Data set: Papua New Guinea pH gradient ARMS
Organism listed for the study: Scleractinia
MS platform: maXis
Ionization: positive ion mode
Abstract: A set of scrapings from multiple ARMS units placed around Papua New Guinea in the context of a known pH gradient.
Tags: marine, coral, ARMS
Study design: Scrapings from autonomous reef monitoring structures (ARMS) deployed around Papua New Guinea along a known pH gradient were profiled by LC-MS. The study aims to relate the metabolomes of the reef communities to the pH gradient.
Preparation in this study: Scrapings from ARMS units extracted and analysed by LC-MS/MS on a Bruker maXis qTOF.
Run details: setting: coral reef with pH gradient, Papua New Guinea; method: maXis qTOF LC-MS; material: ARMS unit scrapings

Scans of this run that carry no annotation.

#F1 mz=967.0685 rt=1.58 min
652.8237:11 668.9497:11 764.9089:6 793.3049:12 872.0120:8 872.0630:8 909.0052:15 921.8630:13 922.0004:100 923.0147:23 923.9924:8 924.0206:8 924.0371:7 924.1788:8 924.9897:9 925.8191:5 927.4124:13 928.0671:10 935.4481:9

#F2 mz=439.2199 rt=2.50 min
102.0568:20 116.0737:16 122.0714:18 126.0569:20 127.0331:19 136.9523:17 146.0874:18 157.9067:13 169.0867:20 174.1339:18 181.0968:43 195.1155:18 197.8741:17 199.1085:46 200.1088:13 209.0862:19 213.1241:100 226.9014:16 227.1142:13 290.1196:17 300.0885:13 306.1555:17 324.1618:19 324.8858:22 329.8152:13 330.7845:13 355.2063:14 423.4233:19

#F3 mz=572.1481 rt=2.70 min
97.0265:14 112.0544:13 129.1005:15 133.0628:18 134.0310:15 136.0596:12 138.0537:14 152.0572:100 153.0614:12 155.0215:11 193.0522:13 216.0970:13 234.1043:12 242.0666:11 244.1270:14 290.1330:18 331.0554:13 339.1507:14 343.1537:13 352.0251:12 359.1101:13 370.8735:16 390.1978:11 391.0825:18 392.8558:13 393.0176:19 398.1038:16 460.1932:12

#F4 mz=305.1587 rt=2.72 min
112.0501:13 120.0850:11 123.9275:12 127.0351:17 129.1015:13 135.0351:11 135.0721:14 136.0633:26 136.9288:13 147.1114:16 150.1174:14 165.0096:14 173.0953:13 184.0051:11 187.0792:12 189.0497:15 198.9335:12 201.9201:15 216.9549:12 220.8711:12 224.0740:11 234.9057:11 257.9749:13 265.0907:11 265.9955:20 279.1305:12 282.0709:14 305.1592:100

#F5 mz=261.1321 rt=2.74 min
96.0331:13 97.9913:14 118.0697:14 130.0632:16 132.0797:50 138.0560:14 142.0571:14 144.0843:14 144.9134:20 146.0598:19 147.0848:15 150.9402:21 170.9601:20 181.0475:22 188.0676:22 199.0093:15 200.9287:19 211.1375:20 220.9273:14 222.0854:18 228.0267:17 234.0493:20 234.9270:19 236.0479:17 244.0926:15 246.1772:20 254.9535:20 261.1303:100

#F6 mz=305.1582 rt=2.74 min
100.9868:8 101.9450:8 102.0536:10 110.0681:12 114.0030:11 114.8588:8 115.0872:7 116.0671:9 128.0511:7 129.1017:9 130.0655:6 136.0616:9 136.9265:7 147.0921:8 156.0564:7 184.0591:10 189.0060:9 197.1579:6 221.0841:8 225.1060:6 240.1413:6 242.1903:9 248.0104:7 254.9153:6 294.1637:6 303.1019:7 303.2058:6 305.1577:100

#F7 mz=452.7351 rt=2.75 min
129.1049:17 136.0740:25 145.1003:19 152.0571:100 175.0594:20 180.0955:23 193.0999:58 209.0893:31 216.0881:17 221.0907:25 226.1560:25 227.1406:30 232.0806:25 239.0994:50 324.6819:21 325.1766:18 364.1965:29 367.2222:19 384.1981:18 396.7130:18 396.8934:18 397.7105:19 401.2191:47 402.7151:19 417.0300:21 444.2254:20 444.7210:19 452.7400:72

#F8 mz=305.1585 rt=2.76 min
93.0723:5 105.0691:6 110.0701:5 114.1029:6 118.0869:5 129.1051:6 134.0586:5 139.0820:5 145.0859:5 147.0269:6 153.0035:7 154.0589:5 158.0916:5 161.0657:6 176.1406:5 185.9919:6 190.1568:5 197.1658:25 210.0890:5 225.1835:6 235.0917:6 246.0803:7 247.0053:6 252.9364:6 263.9028:5 268.1289:6 280.9288:5 305.1556:100

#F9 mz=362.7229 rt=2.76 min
101.0728:13 101.1088:14 110.0731:12 115.0359:12 116.0693:51 129.1019:100 130.1070:18 140.0719:12 173.0874:13 176.1115:12 195.1120:23 197.1278:23 203.0726:12 212.1421:23 239.1506:38 240.1335:31 242.1511:14 243.1638:12 244.1715:12 249.1368:17 254.1437:17 279.1637:14 291.8098:15 296.6748:13 321.0085:15 348.1670:15 353.2094:14 356.9258:12

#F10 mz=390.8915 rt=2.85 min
99.0562:57 129.1019:71 150.0224:60 168.0350:60 170.0247:66 173.0823:58 186.1278:63 207.1057:65 227.0991:58 242.8444:61 251.1483:60 254.1662:63 272.1591:60 276.1661:60 280.1358:83 309.8681:66 317.0312:65 318.0880:59 320.0646:64 332.0895:100 341.1678:60 354.1717:78 360.1480:67 369.2082:59 380.0979:63 382.6591:63 389.0664:69 389.2627:61

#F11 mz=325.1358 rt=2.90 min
112.0836:17 140.0815:28 175.1190:50 185.1041:22 186.1060:22 197.1277:66 198.1352:20 212.1468:23 213.0765:33 222.0840:17 225.1280:17 246.1219:31 249.1012:22 254.1588:28 255.1405:16 272.1711:100 276.1388:23 279.1113:18 280.0946:21 295.1159:44 296.1154:18 303.1091:19 304.0974:31 306.1146:51 311.1032:19 316.1269:25 318.1444:17 322.1053:25

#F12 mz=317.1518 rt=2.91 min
100.0749:15 102.0929:15 112.0754:17 116.0710:24 127.0800:17 129.1014:22 131.0866:17 137.0591:15 141.0914:15 144.0761:17 155.0734:15 157.1348:16 158.0999:15 161.8624:19 175.1178:62 176.1327:16 186.1169:17 197.1318:48 211.1026:16 214.0946:18 224.0115:17 247.0898:15 255.1475:35 261.1234:15 272.1710:100 273.1781:22 282.1396:16 290.1159:22

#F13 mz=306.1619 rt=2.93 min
99.0918:5 116.0724:6 129.0672:15 130.0996:8 131.0870:5 158.0932:9 159.0943:5 169.1348:5 175.1192:49 176.1275:8 193.1048:5 197.1296:54 198.1275:9 213.0970:6 214.1264:5 214.1733:5 225.1228:6 227.1291:5 229.1190:5 254.1599:9 255.1453:17 256.1480:6 270.1404:5 271.1324:5 272.1711:100 273.1788:17 275.1153:5 306.1592:17

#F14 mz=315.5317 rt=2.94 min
95.0624:15 98.0682:17 112.0775:16 116.0714:16 129.1023:100 130.1087:24 131.0821:16 143.9973:16 144.1024:17 171.0070:15 175.1139:17 181.0932:15 183.0696:16 197.1049:16 200.1379:15 201.1207:27 208.0863:17 209.1122:18 211.1492:24 215.1402:30 216.0974:32 230.0266:16 258.1107:18 269.1177:17 273.2238:16 274.1161:20 301.1370:17 308.2062:17

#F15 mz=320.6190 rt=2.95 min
107.0490:22 127.0667:10 136.0745:100 137.0774:18 141.1081:11 170.0793:10 170.9239:10 180.0717:10 183.1228:11 188.9278:11 191.0780:11 217.0845:11 226.0807:12 231.0742:14 232.0263:10 233.1341:10 235.8739:10 239.0881:31 248.0891:17 249.0932:11 257.8889:14 276.1101:11 289.1035:11 290.0925:11 298.1026:10 303.1447:11 309.0741:15 312.1055:39

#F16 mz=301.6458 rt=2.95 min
62.9742:11 126.0540:16 129.0997:16 136.0752:100 137.0749:10 140.0792:19 143.0723:10 147.0470:10 147.1092:10 164.9715:9 165.0541:17 167.1154:16 172.0550:10 181.0975:30 182.0963:25 183.0806:13 193.0966:10 195.1115:17 197.1079:9 199.1067:51 209.0918:83 216.1381:10 227.1008:37 239.0726:9 242.1822:10 253.1742:10 260.1400:12 281.0928:11

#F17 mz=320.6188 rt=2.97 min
107.0470:22 129.0644:20 129.1035:21 130.0883:19 136.0757:100 139.0282:20 155.1207:24 157.0825:34 192.0857:27 192.1409:23 211.1391:31 217.0809:20 227.1262:23 230.0901:21 234.1805:20 239.0909:43 241.9150:23 269.1732:20 274.1096:42 289.1000:20 289.2626:21 291.0661:32 295.1171:22 299.1273:28 304.0974:22 305.1151:19 312.1180:30 313.1071:20

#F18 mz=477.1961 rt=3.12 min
99.0898:14 120.0806:15 130.1086:15 131.0684:14 138.0506:21 139.0445:15 168.0815:18 195.0676:15 227.1049:16 237.1223:29 247.1014:20 253.0744:16 287.1540:17 290.1485:46 295.1886:16 297.1511:16 318.7092:14 322.9548:18 329.0129:18 348.2042:15 362.1314:100 363.1313:14 372.0892:14 380.1405:26 391.2045:14 403.4382:20 409.1787:19 477.1984:75

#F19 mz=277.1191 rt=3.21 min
98.9710:11 99.9835:13 103.0549:17 107.0491:10 108.0460:13 109.1036:10 120.0813:100 121.0810:20 122.0845:11 127.0330:10 130.0656:11 131.0525:13 137.0431:11 149.0173:12 152.0770:12 160.0597:10 164.0244:9 166.0880:12 176.9367:12 186.9297:13 188.0661:11 190.0143:13 190.9509:16 206.9711:11 212.9518:10 242.1472:13 260.0730:10 263.0728:11

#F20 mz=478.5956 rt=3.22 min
119.0753:60 129.0666:70 130.1087:65 136.0760:77 152.8929:64 167.9499:61 175.1227:89 181.0048:65 181.1066:68 195.0731:65 203.0984:73 204.0610:65 226.1225:65 231.1328:100 319.1823:64 340.1998:68 344.1315:61 364.1133:71 368.6808:84 370.2464:66 394.2180:61 402.2166:72 418.9997:86 437.2240:72 440.1877:75 452.2147:62 467.2431:66 469.0861:80

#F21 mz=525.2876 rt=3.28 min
116.0734:15 125.9809:16 129.1044:31 157.1024:18 169.1357:16 171.1424:15 183.1128:15 183.1498:21 197.1314:40 211.1432:61 215.1414:16 228.1320:15 257.1127:18 271.1324:18 312.1881:25 312.2444:19 329.1937:15 361.1799:18 361.6793:15 364.1854:15 379.2649:20 407.2724:23 408.4669:16 409.2412:39 410.2381:28 428.2857:16 523.2552:18 525.2828:100

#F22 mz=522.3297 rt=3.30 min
111.0748:16 116.0700:20 120.0792:27 129.1013:17 132.1027:26 136.0849:14 137.0804:16 169.1310:27 177.1089:15 183.1497:47 195.1094:16 195.1457:14 197.1287:24 201.1321:14 211.1444:49 217.0812:16 232.1384:17 270.9130:16 279.1508:14 287.1442:14 294.1834:24 308.1919:19 309.1882:16 316.9073:16 321.9545:19 379.2710:16 407.2619:30 409.2426:100

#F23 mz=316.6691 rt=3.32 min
95.0566:7 110.0703:25 111.0748:8 125.0717:15 129.0996:10 153.0662:8 156.0815:100 157.0869:9 158.0851:9 166.0659:9 167.0937:9 173.1057:10 177.0743:8 183.0920:14 183.1477:8 195.0640:7 195.0891:15 212.1141:10 218.1084:9 221.1277:29 223.1217:7 233.1380:11 235.1621:7 245.1115:10 249.1214:11 251.1503:7 261.1402:10 308.1503:7

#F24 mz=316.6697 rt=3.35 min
121.0860:14 146.0609:17 156.0818:100 158.0892:20 175.1279:18 183.0883:28 188.0622:35 193.0522:15 195.0872:24 197.0518:20 199.0515:18 208.9196:18 211.1491:17 212.1079:24 222.1300:15 223.1039:15 226.2601:18 227.0630:17 228.0898:16 229.9994:15 232.9303:15 233.0640:16 237.0733:15 246.1117:15 251.1545:16 263.0856:15 278.2502:15 302.2156:17

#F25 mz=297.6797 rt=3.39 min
89.0633:15 95.0663:12 111.1482:15 112.0881:27 114.0923:13 125.0706:31 128.0624:13 129.0671:22 156.0814:100 157.0822:30 161.0229:13 165.1094:14 170.0598:29 172.0951:17 173.1049:17 174.1326:16 178.1007:12 183.0914:25 221.1269:13 242.0759:13 249.1230:18 252.1854:15 253.1581:20 254.1608:12 258.1156:14 267.1427:15 267.1654:13 280.1785:19

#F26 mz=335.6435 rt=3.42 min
130.0659:23 134.0704:13 142.0718:16 156.0821:100 158.0843:12 190.1268:13 204.1093:13 210.1052:15 211.0856:17 221.0831:19 221.1967:13 223.2675:15 230.0970:24 237.0918:13 239.1063:12 244.1148:23 247.1119:13 253.1223:15 258.1031:98 258.1412:13 262.1232:13 267.1058:13 269.0522:15 288.1216:15 316.1272:22 322.1516:24 327.6572:14 328.1293:13

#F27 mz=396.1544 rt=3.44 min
110.0773:21 115.0210:18 116.0735:16 120.0828:17 138.0564:47 141.0700:19 146.1281:18 183.1126:16 184.1320:20 188.0276:17 188.9266:23 194.0571:18 204.0548:17 225.1387:17 226.1492:16 231.1234:21 239.1030:23 239.1430:20 244.1765:21 250.0360:17 269.0552:17 269.1238:20 285.0702:21 294.0954:20 295.1099:19 299.1013:100 388.2264:17 396.1559:65

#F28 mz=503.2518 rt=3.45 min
116.0696:100 136.0737:40 156.0782:17 183.1476:18 223.1008:23 231.1183:15 233.1611:15 249.1430:17 279.1338:17 280.1363:29 293.1303:16 300.9264:22 310.1341:17 316.6681:28 317.1691:34 322.8546:15 328.6736:19 388.9287:24 408.1246:17 420.1406:16 429.7197:15 430.1238:25 431.1359:21 434.0044:18 438.6603:18 441.2484:16 466.7351:15 500.2192:16

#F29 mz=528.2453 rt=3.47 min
102.0575:14 103.0552:11 110.0660:11 116.0679:26 116.1121:14 127.0873:31 136.0777:12 155.0827:63 187.1200:12 202.0699:11 213.1234:100 214.1293:25 231.1099:12 233.1094:11 257.1060:11 259.1090:22 270.1504:13 279.0207:11 298.1227:10 316.1208:15 340.1260:13 388.1048:12 397.6667:13 406.0566:11 413.1722:11 428.2398:12 504.2510:11 509.1789:11

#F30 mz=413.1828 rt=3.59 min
116.0684:100 117.0555:24 120.0785:21 125.0719:30 139.0507:37 142.9365:23 169.0762:32 171.0668:37 173.1215:26 187.0868:60 188.0905:35 190.0746:25 191.0774:23 193.0854:24 226.1074:31 228.1410:24 232.0564:23 247.1368:21 253.0965:53 270.1217:63 302.0704:25 306.9044:23 320.9517:30 322.1150:22 368.1916:21 375.1052:27 379.1594:21 379.2291:22

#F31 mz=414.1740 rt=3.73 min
148.0568:3 152.0377:3 156.0766:3 194.9316:3 199.1808:3 199.9990:3 246.1524:4 274.0041:3 274.1041:3 283.1015:3 285.1221:4 287.1340:6 295.1273:4 301.1373:3 310.1297:4 324.1345:3 358.6576:14 359.1637:3 359.6610:3 363.6537:6 364.6568:3 371.0231:3 391.6632:9 398.1317:4 400.6772:3 404.1784:3 405.1633:4 414.1742:100

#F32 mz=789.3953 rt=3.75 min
108.0377:12 169.1370:13 204.1264:13 224.1278:14 244.0555:13 266.1826:27 294.1891:14 323.2062:37 351.2103:17 385.1805:18 413.1824:44 414.1805:30 457.2464:18 474.2752:20 475.2700:12 482.2419:55 483.2576:12 510.2401:35 514.2645:18 523.6148:13 534.2517:12 581.3077:99 582.3143:59 609.3035:100 610.3051:61 611.3133:20 628.8543:14 772.3696:23

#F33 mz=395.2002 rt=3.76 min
107.0450:14 110.0721:17 127.0891:18 136.0751:100 137.0803:17 158.0492:15 186.0952:20 193.0909:17 202.9877:21 225.0643:15 231.1160:19 247.1525:18 252.1286:19 260.8984:17 264.1488:16 278.9279:17 291.1101:15 294.1877:26 299.1547:15 300.1193:20 323.2269:17 331.2333:22 346.6501:21 354.1941:15 357.1705:14 366.8259:19 393.2073:25 393.2859:16

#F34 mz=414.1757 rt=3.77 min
128.0353:11 136.0732:14 142.1073:16 159.0917:10 167.0354:15 207.1657:14 222.0855:15 231.0893:12 265.1361:15 275.1219:14 280.9323:11 285.1202:14 302.1499:12 310.1378:11 313.1381:14 323.9499:10 342.2436:12 350.1567:11 355.3185:11 358.6613:11 359.1509:12 361.1570:16 363.6566:21 367.0812:12 400.6650:14 404.6705:15 405.1711:17 414.1743:100

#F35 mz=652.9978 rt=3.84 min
120.0832:45 136.0739:35 217.0780:24 217.1278:20 249.1245:89 250.1219:36 252.1362:22 277.1194:100 278.1216:46 279.1245:24 296.1810:20 364.6827:21 376.6908:20 390.2061:39 394.1860:21 437.7355:20 439.4819:26 445.2877:19 492.2438:20 521.8853:21 533.2877:24 538.1592:20 540.6830:19 595.7684:22 599.1736:22 603.8056:19 646.9992:20 650.3215:22

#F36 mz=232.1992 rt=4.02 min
96.0838:7 97.0852:5 111.9869:4 112.1154:3 119.0882:4 127.1159:3 132.0431:4 138.1283:5 143.1007:4 147.1379:5 148.1003:4 149.1387:3 153.1389:4 167.1512:4 185.0270:4 189.1619:4 194.1933:7 195.1804:7 196.1701:5 200.1903:4 208.2061:16 209.1961:100 210.1904:9 214.1844:4 223.1923:55 224.2045:5 230.0658:3 232.1989:9

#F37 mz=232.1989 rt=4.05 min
91.0521:18 96.0802:19 98.0940:15 99.9854:15 105.0652:18 112.0755:18 118.1066:20 124.9912:17 143.9961:22 145.0262:15 151.0676:17 160.1505:21 160.9423:17 163.0523:14 166.1622:20 174.1024:15 176.9397:16 179.1568:19 188.1726:21 194.1879:27 197.1833:20 207.2204:18 208.2051:16 209.1957:100 210.1903:32 212.9549:16 220.2183:16 223.1942:46

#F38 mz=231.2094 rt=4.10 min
101.9491:11 105.0651:16 114.1050:15 114.9847:14 125.1245:14 132.9296:13 136.0082:12 141.0488:12 142.9674:13 145.0188:11 164.9764:13 166.1620:15 172.1174:12 180.0287:12 189.0032:18 194.1931:13 199.0515:15 207.1743:15 208.1891:30 209.1987:24 210.1876:10 212.9169:14 215.0916:31 218.1993:14 222.1990:17 224.1989:21 225.2165:11 231.2112:100

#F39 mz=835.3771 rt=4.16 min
120.0829:16 165.0992:19 166.0928:22 171.1111:17 186.1794:25 205.0771:20 281.1526:21 354.1379:45 467.2902:17 489.2154:18 517.2462:16 525.8896:20 567.2449:20 569.2802:19 573.9670:17 596.2498:16 628.2156:22 628.3154:21 640.3398:19 654.2894:17 655.3028:17 663.2805:23 774.8268:16 806.3293:18 808.4097:16 818.4568:16 833.3500:16 835.3735:100

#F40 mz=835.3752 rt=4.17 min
130.0724:12 147.0777:9 156.0827:19 167.0844:10 211.0885:13 227.1082:10 284.1380:9 293.1125:11 326.1503:20 354.6550:10 379.1680:25 380.1639:11 450.1729:9 463.2080:11 479.2191:11 489.2071:23 502.7601:10 517.2003:13 526.2479:10 527.2327:13 608.2781:10 628.2457:10 645.2717:10 646.2457:17 689.3241:10 818.3377:12 831.3636:13 835.3785:100

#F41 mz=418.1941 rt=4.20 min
120.0804:100 121.0772:16 136.0730:24 141.0464:15 156.0770:34 173.0848:16 173.1083:18 185.1326:16 193.0687:19 224.1046:19 236.9445:18 240.9808:17 255.1123:15 262.0213:20 278.1438:23 281.1457:15 281.9405:17 284.1331:16 291.0997:17 292.9392:15 293.1261:16 295.1373:21 309.1501:16 316.1598:19 326.1553:19 358.1974:15 388.9326:18 416.1972:27

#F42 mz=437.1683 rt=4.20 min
143.0864:16 154.0688:15 156.0810:46 162.0016:14 171.0938:26 173.0769:14 183.0965:15 213.1637:15 256.1273:14 263.0113:13 280.1755:14 282.1209:16 293.8839:15 306.1620:14 307.1330:18 314.1213:19 321.1282:16 337.1220:17 339.1212:18 346.1276:16 355.0933:15 360.1402:17 361.1530:13 361.1795:15 364.1319:18 382.1373:13 419.1622:15 437.1671:100

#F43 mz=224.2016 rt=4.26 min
96.0779:5 98.0110:5 99.9713:5 101.9499:5 119.1186:15 119.9585:5 121.1056:7 122.0954:6 131.0911:9 133.1040:5 135.1160:6 141.9555:5 149.1314:5 156.9801:5 160.9142:8 162.0042:6 176.9759:5 180.0153:6 181.1707:6 193.1433:6 198.9335:6 201.1713:6 208.1731:5 209.2074:6 210.1824:16 218.0790:6 222.1904:12 224.2011:100

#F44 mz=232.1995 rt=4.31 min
93.0685:9 96.0839:10 99.9913:8 107.0862:9 114.9165:8 125.0890:10 138.1332:10 146.9932:11 147.1356:10 153.1341:9 156.9927:10 158.9286:10 159.1294:9 160.9926:10 167.1461:9 176.9367:9 194.1922:9 195.1779:11 196.1724:22 209.0118:10 209.1962:100 210.1903:27 210.2191:9 215.0859:11 222.1835:9 223.1934:41 224.1963:24 230.2048:12

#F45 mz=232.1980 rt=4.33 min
91.0520:14 105.0712:16 124.0472:15 125.0311:14 136.1150:17 142.1548:15 152.9470:13 157.0550:20 172.0313:18 175.1121:14 175.1490:19 179.0261:14 192.1987:13 195.0538:18 197.1714:20 202.9168:13 206.1958:18 206.9882:14 207.0512:18 207.1887:15 208.1975:13 209.1950:100 210.1833:15 210.2017:20 210.9959:14 217.1455:14 223.1913:30 223.2169:14

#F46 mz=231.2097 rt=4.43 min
118.0005:10 118.9407:11 125.1157:11 133.0628:9 133.1018:15 135.1138:12 135.9433:11 146.0344:12 146.9329:11 156.8879:9 157.9141:10 166.1724:11 167.1126:11 172.9331:9 182.1499:13 189.0827:11 193.9409:11 196.8144:12 209.1959:13 210.1786:11 211.1926:12 212.9431:9 213.0796:10 214.9137:12 217.1575:19 224.2002:11 229.1566:14 231.2098:100

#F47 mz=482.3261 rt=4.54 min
104.1023:19 128.9647:13 134.0539:13 156.0809:15 198.9699:16 204.0607:14 205.0398:16 207.1856:12 233.1549:22 241.0826:15 265.0840:15 284.0193:12 294.1430:13 295.7426:13 308.8455:12 312.7224:15 325.1255:14 334.9740:14 338.2492:19 340.8383:13 345.0545:16 361.3873:15 368.8177:17 384.8379:15 393.2183:16 405.9843:12 410.2742:14 482.3221:100

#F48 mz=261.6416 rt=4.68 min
101.9510:47 105.0712:100 107.0849:51 117.0683:48 131.9988:48 148.0324:52 154.9891:41 161.1137:40 163.0723:48 165.0811:43 167.0764:47 167.8845:45 171.9607:54 177.0053:49 178.9993:40 191.0607:40 201.0950:57 206.1071:52 210.9899:44 226.1252:51 231.1445:47 232.0531:40 244.1329:52 259.2132:47

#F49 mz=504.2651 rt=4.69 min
127.0328:5 132.9892:6 158.0841:6 158.9661:6 159.9714:7 185.0079:6 195.0675:6 207.9052:5 210.9061:6 211.0738:5 223.1275:5 291.1165:5 303.1953:6 322.0504:6 336.1516:7 348.2077:5 362.2316:7 374.4576:6 379.3063:7 400.2461:6 412.2721:6 428.3839:6 442.2438:6 474.1767:6 485.1754:5 486.2517:22 487.2697:6 504.2627:100

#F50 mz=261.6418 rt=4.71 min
95.0817:49 127.0357:62 128.0370:46 132.8997:41 139.0092:46 139.0384:48 141.0541:70 142.9459:47 143.9804:45 147.0823:43 150.0002:44 156.0587:51 156.9800:42 157.0997:68 168.0425:55 172.9355:43 173.1318:48 181.9805:65 185.0323:84 194.9313:38 199.1468:50 200.1507:42 202.0654:100 204.1005:54 226.1191:48 240.9930:38 243.1326:46 259.1042:43

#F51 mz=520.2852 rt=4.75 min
105.0693:11 108.0543:11 119.0840:12 127.0354:21 128.0303:9 135.0885:9 147.1140:8 150.9697:13 151.0762:10 162.1057:9 168.0734:22 171.1165:9 186.0329:9 202.0645:100 204.0696:8 263.1730:10 264.9517:9 286.2378:9 299.8885:10 321.2087:11 327.1605:9 335.1204:9 348.2381:9 385.8661:8 407.2332:8 413.2634:9 518.2856:17 520.2827:12
